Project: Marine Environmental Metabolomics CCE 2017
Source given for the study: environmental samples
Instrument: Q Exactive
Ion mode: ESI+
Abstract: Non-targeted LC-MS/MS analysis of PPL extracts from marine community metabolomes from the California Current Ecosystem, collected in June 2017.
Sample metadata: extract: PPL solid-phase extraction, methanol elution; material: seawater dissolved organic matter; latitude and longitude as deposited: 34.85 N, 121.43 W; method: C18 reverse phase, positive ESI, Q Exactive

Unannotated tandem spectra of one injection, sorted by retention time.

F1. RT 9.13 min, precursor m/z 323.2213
above 50% of base peak: 121.1012 133.1012 147.1168 213.1638 231.1744
10-50%: 79.0544 81.0700 91.0542 93.0699 95.0855 99.0804 105.0699 107.0855 117.0699 119.0856 131.0856 135.1168 143.0856 145.1012 149.0961 157.1012 171.1169 185.1325 189.1637 203.1795 249.1848 305.2104 323.2214
below 10%: 85.0649 109.1012 129.0698 135.0805 149.1325 159.1169 187.1481 203.1433

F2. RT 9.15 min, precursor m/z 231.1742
above 50% of base peak: 213.1639 231.1745
10-50%: 91.0542 105.0699 119.0856 131.0856 133.1012 145.1013 147.1169 171.1169
below 10%: 79.0544 81.0700 85.0649 93.0699 95.0855 97.0648 99.0805 107.0856 117.0699 121.1012 129.0699 135.1169 143.0857 149.0962 157.1013 159.1169 173.1324 185.1325 187.1482 203.1797

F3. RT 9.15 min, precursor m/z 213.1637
above 50% of base peak: 213.1639
10-50%: 131.0856 145.1013 157.1014 171.1170
below 10%: 79.0544 81.0701 83.0855 88.0757 91.0543 93.0700 95.0856 97.1013 105.0699 107.0855 109.1013 117.0700 119.0856 121.1013 129.0699 133.1013 135.1171 143.0857 147.1166 159.1170 185.1327 211.1478

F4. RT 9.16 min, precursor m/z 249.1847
above 50% of base peak: 249.1850
10-50%: 79.0545 81.0700 93.0700 95.0856 107.0856 119.0858 121.1013 133.1013 135.1169 147.1168 171.1172 175.1119 189.1273 189.1638 213.1637 217.1229 231.1745
below 10%: 91.0542 95.0492 105.0699 109.1012 131.0856 135.0807 137.0965 143.0856 145.1012 147.0808 149.0965 149.1325 157.1014 161.0965 167.1070 193.1228 207.1378 231.1390

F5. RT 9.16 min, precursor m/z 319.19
above 50% of base peak: 319.1888
10-50%: 107.0855 119.0855 273.1849 301.1794
below 10%: 81.0700 83.0494 93.0701 95.0856 105.0701 109.1014 121.1013 123.0803 133.1014 145.1014 147.0808 149.0965 157.1013 159.1171 161.0965 163.1127 171.1170 173.0959 173.1328 185.1325 187.1122 199.1124 213.1277 217.1221 227.1433 231.1382 245.1535 255.1744 259.1698 273.1495 301.2147

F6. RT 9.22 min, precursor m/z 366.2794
above 50% of base peak: 366.2794
10-50%: 138.1278
below 10%: 79.0543 81.0699 84.0811 91.0542 93.0699 95.0855 105.0700 107.0854 108.0806 109.0649 109.1012 117.0697 119.0858 121.1011 122.0963 131.0858 133.1012 134.0959 136.1121 145.1011 157.1007 159.1171 163.1119 171.1165 178.1230 185.1329 192.1381 258.1850 324.2306 325.1394 331.1907 343.1132 348.2671 349.2032

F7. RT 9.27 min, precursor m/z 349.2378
above 50% of base peak: 215.1799 239.1796 257.1904
10-50%: 79.0546 81.0701 91.0542 93.0699 95.0856 105.0700 107.0857 109.1013 117.0699 119.0857 121.1014 129.0699 131.0857 133.1014 135.0809 135.1171 145.1014 147.1171 157.1014 159.1172 161.1328 169.1015 171.1174 173.1329 175.1483 183.1171 187.1483 197.1330 213.1641 229.1955 285.1852 331.1906 349.2382

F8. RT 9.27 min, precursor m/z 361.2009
above 50% of base peak: 101.0599 361.2004
10-50%: 79.0545 81.0704 91.0544 93.0699 95.0493 95.0855 97.0651 105.0702 107.0855 109.0650 117.0699 119.0855 121.1017 129.0547 131.0859 133.1012 145.1014 157.1015 159.0808 171.1174 175.0759 199.1118 283.1692 329.1741 343.1907
below 10%: 135.0807 143.0858 159.1172 185.0970 187.1122 197.0958 255.1750 297.1844 311.1650

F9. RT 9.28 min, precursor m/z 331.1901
above 50% of base peak: 331.1895
10-50%: 79.0545 81.0702 91.0543 93.0700 95.0856 98.9844 101.0599 105.0700 107.0857 117.0702 119.0858 129.0549 129.0701 131.0858 133.1013 135.0807 143.0858 145.1013 155.0856 157.1019 159.1177 169.1013 171.1173 173.1330 183.1171 185.1329 187.1484 197.1322 229.1235 253.1586 267.1748 271.1693 285.1840 295.1703 313.1793

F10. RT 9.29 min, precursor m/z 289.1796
above 50% of base peak: 151.0756 289.1795
10-50%: 81.0701 93.0701 95.0857 105.0700 107.0858 109.0651 109.1014 119.0859 133.1014 135.0808 143.0858 145.1012 147.1175 149.0963 157.1018 159.1171 161.0963 169.1018 171.1170 173.0962 173.1327 185.1331 187.1121 189.1274 211.1119 215.1073 225.1649 229.1222 229.1584 231.1381 243.1750 257.1166 271.1347 271.1696

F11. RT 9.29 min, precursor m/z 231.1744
above 50% of base peak: 213.1640 231.1746
10-50%: 91.0543 105.0700 119.0857 131.0857 133.1013 145.1013 147.1170 171.1171
below 10%: 79.0545 81.0701 85.0650 93.0700 95.0856 97.0649 99.0806 107.0856 111.0805 117.0700 121.1013 129.0699 135.0806 135.1169 143.0857 149.0963 157.1014 159.1170 173.1328 175.1117 185.1326 187.1483 203.1797

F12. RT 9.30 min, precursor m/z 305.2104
above 50% of base peak: 105.0700 305.2103
10-50%: 79.0545 81.0702 91.0543 93.0700 95.0856 107.0856 117.0701 119.0857 121.1013 131.0857 133.1013 135.1170 145.1013 147.1170 157.1013 171.1171 213.1641 231.1747
below 10%: 83.0494 83.0858 95.0492 97.0650 109.1014 129.0549 129.0698 135.0806 137.0963 143.0858 149.0963 159.1171 185.1326 187.1483 189.1277 189.1639

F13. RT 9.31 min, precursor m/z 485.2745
above 50% of base peak: 91.0544 105.0700 131.0857 133.1014 147.1171 213.1641 231.1748
10-50%: 79.0545 81.0701 93.0700 95.0856 107.0857 109.1015 117.0700 119.0857 121.1014 129.0699 135.0806 135.1171 143.0858 145.1014 149.0964 157.1012 159.1172 171.1170 185.1327 187.1486 203.1803 323.2234 447.3493
below 10%: 85.0649 151.1114 163.1120 189.1275 189.1636 203.1444

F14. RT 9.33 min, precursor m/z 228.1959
above 50% of base peak: 95.0857 109.1013 175.1485
10-50%: 81.0702 83.0858 93.0699 97.1013 111.0807 119.0856 133.1014 147.1166 149.1329 151.1485 163.9411 181.9516 193.1588 228.1985
below 10%: 79.0545 85.0651 91.0543 97.0650 105.0700 107.0857 111.1168 115.0756 121.1015 123.1171 123.9453 125.0968 128.9510 135.1172 137.0961 146.9617 151.1119 186.9563 211.1693

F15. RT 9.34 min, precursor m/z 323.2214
above 50% of base peak: 133.1013 147.1170 155.1068 213.1641 231.1746 323.2206
10-50%: 79.0545 81.0702 85.0650 91.0543 93.0700 95.0856 97.0650 99.0806 105.0701 107.0857 109.1013 113.0962 117.0699 119.0858 121.1014 131.0857 135.1169 143.0858 145.1013 149.0962 157.1015 171.1169 185.1325 187.1485 189.1638 203.1797 251.1255
below 10%: 159.1174 189.1276 305.2108

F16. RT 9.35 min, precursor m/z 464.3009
above 50% of base peak: 106.0500 107.0856 109.1013 121.1013 135.1169 151.1119 159.1171 185.1326 428.2802 446.2906
10-50%: 81.0701 83.0494 84.0810 93.0700 95.0856 118.0499 119.0856 123.1170 133.1013 135.0806 145.1013 147.1170 149.0963 149.1327 150.1281 157.1014 161.1327 163.1120 171.1171 173.1327 175.1120 177.1277 214.1441 241.1953 346.2380 364.2488

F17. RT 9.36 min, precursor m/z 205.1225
above 50% of base peak: 205.1227
10-50%: 107.0857 145.1013 159.1171 187.1118
below 10%: 79.0545 81.0700 91.0543 93.0699 95.0492 95.0858 99.0442 105.0700 109.1013 113.0596 113.9639 117.0700 119.0857 121.1015 131.0856 131.9744 133.1010 135.0807 135.1169 137.0597 144.0938 145.0646 147.0806 149.0961 149.1332 159.0808 161.0964 162.1043 163.1121 177.1275 187.1484

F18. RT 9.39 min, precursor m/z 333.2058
above 50% of base peak: 333.2061
10-50%: 81.0700 93.0702 95.0857 97.0650 105.0701 107.0857 109.0648 109.1013 119.0859 121.1013 131.0856 133.1011 135.0810 145.1018 147.1171 151.0753 157.1019 159.1174 161.0961 165.1278 171.1169 173.1321 185.1328 213.1273 231.1376 259.1329 269.1893 273.1843 287.2005 297.1844 315.1585 315.1956
below 10%: 187.1124 199.1120 207.1386

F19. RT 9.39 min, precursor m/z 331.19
above 50% of base peak: 331.1895
10-50%: 93.0701 107.0856 119.0858 145.1014 159.1171 271.1692 285.1849 313.1796
below 10%: 79.0547 81.0701 83.0494 91.0545 95.0856 105.0701 109.0650 131.0857 133.1016 135.1171 143.0859 147.0806 151.0760 157.1019 159.0807 161.0968 171.1174 183.1169 185.1331 187.1125 193.0865 201.1277 211.1127 211.1484 225.1278 229.1223 295.1692

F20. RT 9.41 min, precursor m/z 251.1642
above 50% of base peak: 233.1539
10-50%: 95.0856 105.0701 109.1014 123.1170 131.0858 133.1015 151.0757 159.1166 173.1327 177.0911 191.1066 191.1434 205.1589 215.1440 219.1382 251.1636
below 10%: 81.0701 91.0544 93.0699 107.0856 119.0859 121.1014 123.0806 135.0807 145.1013 147.1169 149.0965 159.0812 163.0757 163.1121 165.0913 173.0963 177.1280 187.1483 189.1639

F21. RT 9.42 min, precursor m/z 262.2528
above 50% of base peak: 262.2530
10-50%: 81.0701 93.0700 95.0856 105.0700 107.0856 119.0857 121.1014 124.1122
below 10%: 79.0545 83.0858 84.0810 91.0543 97.1012 98.0966 109.1013 122.0966 123.1170 133.1012 135.1170 138.1279 140.1438 147.1170 149.1328 161.1328 163.1483 175.1485 177.1639 189.1638 203.1794 245.2266

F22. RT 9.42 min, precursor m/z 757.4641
above 50% of base peak: 757.4672
10-50%: 679.4257 697.4436 739.4562
below 10%: 109.1013 112.1126 230.1920 248.2005 285.2419 286.2465 661.4219 677.9495 711.2859

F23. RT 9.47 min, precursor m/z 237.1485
above 50% of base peak: 159.1171 161.1327 205.1227 219.1385
10-50%: 105.0698 107.0855 119.0858 121.1013 131.0857 133.1012 135.1171 149.0963 149.1326 163.1123 173.1327 177.0916 177.1275 187.1120 191.1432 237.1479
below 10%: 81.0702 93.0700 95.0855 109.0651 109.1016 121.0650 123.1174 135.0802 137.0964 144.0933 145.1018 151.1121 163.0758 190.0990 191.1073 204.1149

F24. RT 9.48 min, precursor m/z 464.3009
above 50% of base peak: 106.0500 107.0856 109.1013 121.1013 135.1169 151.1119 159.1170 171.1170 185.1326 428.2800 446.2906
10-50%: 81.0701 83.0493 84.0810 93.0700 95.0856 118.0499 119.0857 123.1169 133.1013 135.0806 145.1013 147.1170 149.0963 149.1327 157.1014 161.1327 163.1120 173.1327 177.1275 187.1482 189.1275 214.1439 241.1952 346.2382 364.2485

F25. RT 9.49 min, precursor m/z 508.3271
above 50% of base peak: 104.1071 508.3280
10-50%: 132.1021
below 10%: 86.0966 178.1078

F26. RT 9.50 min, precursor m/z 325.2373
above 50% of base peak: 81.0701 93.0700 95.0856 121.1013 135.1169 149.1327 215.1798 233.1903
10-50%: 79.0545 85.0650 91.0543 99.0805 105.0699 107.0856 109.1013 117.0699 119.0857 123.1169 131.0857 133.1013 137.1326 145.1013 147.1170 149.0964 159.1170 173.1327 205.1953 307.2264 325.2372
below 10%: 83.0858 103.0391 161.1327 163.1119 187.1483 189.1639 191.1796

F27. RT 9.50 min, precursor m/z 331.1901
above 50% of base peak: 95.0857 129.0701 143.0858 331.1893
10-50%: 81.0701 91.0544 93.0701 105.0702 107.0856 109.1015 117.0701 119.0856 121.1015 131.0858 133.1014 141.0700 145.1013 155.0858 157.1015 159.1171 167.0858 169.1015 171.1172 181.1013 183.1173 185.1326 187.1123 197.0961 197.1327 237.1641 239.1797 263.1798 281.1899 299.2004 313.1794 313.2160

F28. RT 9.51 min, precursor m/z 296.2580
above 50% of base peak: 278.2479
10-50%: 79.0546 80.0498 81.0702 82.0654 83.0857 86.0603 93.0700 95.0856 107.0856 109.1011 121.1012 248.2380
below 10%: 91.0546 105.0700 112.0757 117.0699 119.0859 123.1169 131.0857 133.1010 134.0966 135.1168 145.1019 159.1174 173.1326 260.2371 278.2167 296.2591

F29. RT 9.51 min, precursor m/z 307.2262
above 50% of base peak: 81.0701 215.1798 307.2270
10-50%: 79.0545 91.0545 93.0700 95.0856 105.0700 107.0857 109.1012 119.0856 121.1013 123.1169 129.0548 131.0856 133.1013 135.1169 145.1014 147.1172 149.1327 155.0703 159.1170 173.1329 189.1637 191.1798 233.1904 289.1800
below 10%: 85.0650 95.0493 103.0392 123.0806 149.0961 161.1328 163.1124 187.1482 261.1848

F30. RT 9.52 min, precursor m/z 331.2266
above 50% of base peak: 95.0857 129.0701 143.0859 331.2267
10-50%: 79.0544 81.0701 91.0544 93.0699 105.0699 107.0859 109.1012 117.0700 119.0856 131.0856 133.1013 141.0700 145.1015 155.0859 157.1016 159.1171 169.1012 171.1171 183.1173 185.0963 185.1328 187.1120 197.0966 197.1330 211.1489 239.1798 263.1794 281.1902 285.1843 299.2001 313.1796 313.2162

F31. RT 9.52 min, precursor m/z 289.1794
above 50% of base peak: 151.0756
10-50%: 175.0754 231.1385 271.1692 289.1795
below 10%: 81.0702 95.0494 95.0857 105.0701 107.0856 109.0649 109.1014 119.0860 121.1014 131.0858 133.1015 135.0807 137.0966 143.0860 145.1016 149.0961 157.1018 159.1171 161.0965 171.1166 173.0965 183.1173 185.1328 187.1119 189.1278 205.1232 211.1481 215.1075 229.1229 229.1585 243.1749

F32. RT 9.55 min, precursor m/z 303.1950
above 50% of base peak: 303.1949
10-50%: 123.0806 133.1014 151.0756 161.0963 179.1069 189.1275 207.1384
below 10%: 81.0702 93.0700 95.0493 95.0857 105.0700 107.0857 109.0649 109.1015 119.0857 121.1013 135.0807 135.1169 145.1012 147.0806 157.1015 159.1170 165.0913 171.1170 175.1116 183.1171 187.1120 197.1171 201.1284 203.1435 221.1533 229.1227 247.1336 285.1845

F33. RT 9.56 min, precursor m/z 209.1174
above 50% of base peak: 191.1068
10-50%: 209.1177
below 10%: 162.0678 163.1119

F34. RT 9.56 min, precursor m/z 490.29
above 50% of base peak: 146.9820 285.2423 431.2177
10-50%: 86.0966 490.2926
below 10%: 81.0701 85.1014 95.0857 104.1070 109.1012 123.1171 162.0763 211.2066 229.2171

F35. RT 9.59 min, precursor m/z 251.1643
above 50% of base peak: 219.1383 251.1626
10-50%: 107.0854 121.1014 131.0858 133.1013 145.1012 159.1166 173.1327 191.1074 191.1433 233.1535
below 10%: 81.0701 93.0701 95.0493 95.0855 97.0650 105.0703 109.1013 117.0703 119.0859 123.0806 135.0805 135.1170 147.1174 149.0965 151.0757 151.1119 163.0755 163.1122 177.0913 177.1272 205.1599 219.1040 233.1183

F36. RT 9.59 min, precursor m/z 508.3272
above 50% of base peak: 104.1071 508.3279
10-50%: 132.1022
below 10%: 86.0965

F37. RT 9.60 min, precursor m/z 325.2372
above 50% of base peak: 81.0701 93.0700 121.1013 135.1169 149.1327 215.1799 233.1903
10-50%: 79.0545 85.0650 91.0543 95.0856 99.0805 105.0700 107.0857 109.1013 119.0857 123.1170 131.0857 133.1014 137.1327 145.1013 147.1170 159.1171 173.1327 205.1954 325.2374
below 10%: 83.0857 97.0649 117.0699 149.0964 151.1120 161.1327 163.1120 187.1484 189.1640 307.2266

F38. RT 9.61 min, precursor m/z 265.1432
above 50% of base peak: 191.1070
10-50%: 81.0702 93.0702 95.0493 95.0859 107.0856 109.1011 119.0859 121.0651 121.1013 123.0808 133.1015 135.0808 137.0965 145.1014 149.0964 159.1168 163.1120 173.1331 177.0918 177.1275 187.1123 187.1489 205.1223 205.1597 215.1435 233.1541 247.1328 247.1697 265.1443
below 10%: 105.0702 109.0650 147.1174 159.0808 173.0962 233.1180

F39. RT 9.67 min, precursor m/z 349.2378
above 50% of base peak: 81.0701 93.0702 95.0857 105.0699 107.0856 109.1009 119.0859 121.1013 131.0858 133.1014 135.0801 143.0858 145.1015 157.1016 159.1169 171.1170 173.1330 183.1172 215.1797 239.1801 257.1905 317.1748 331.1906 349.2378
10-50%: 91.0544 129.0547 147.1169 149.0965 169.1013 175.1483 197.1326 201.1275 215.1442 285.1843 313.1801 313.2158

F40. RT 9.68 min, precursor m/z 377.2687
above 50% of base peak: 95.0856 135.1171 267.2109 285.2211 377.2703
10-50%: 79.0545 81.0703 83.0858 89.0599 91.0544 93.0701 105.0700 107.0858 109.1014 117.0701 119.0857 121.1013 131.0856 133.1013 136.1206 145.1014 147.1171 151.0968 157.1015 159.1170 161.1327 171.1170 173.1328 175.1484 183.1173 185.1324 187.1485 192.1830 197.1336 201.1641 211.1483
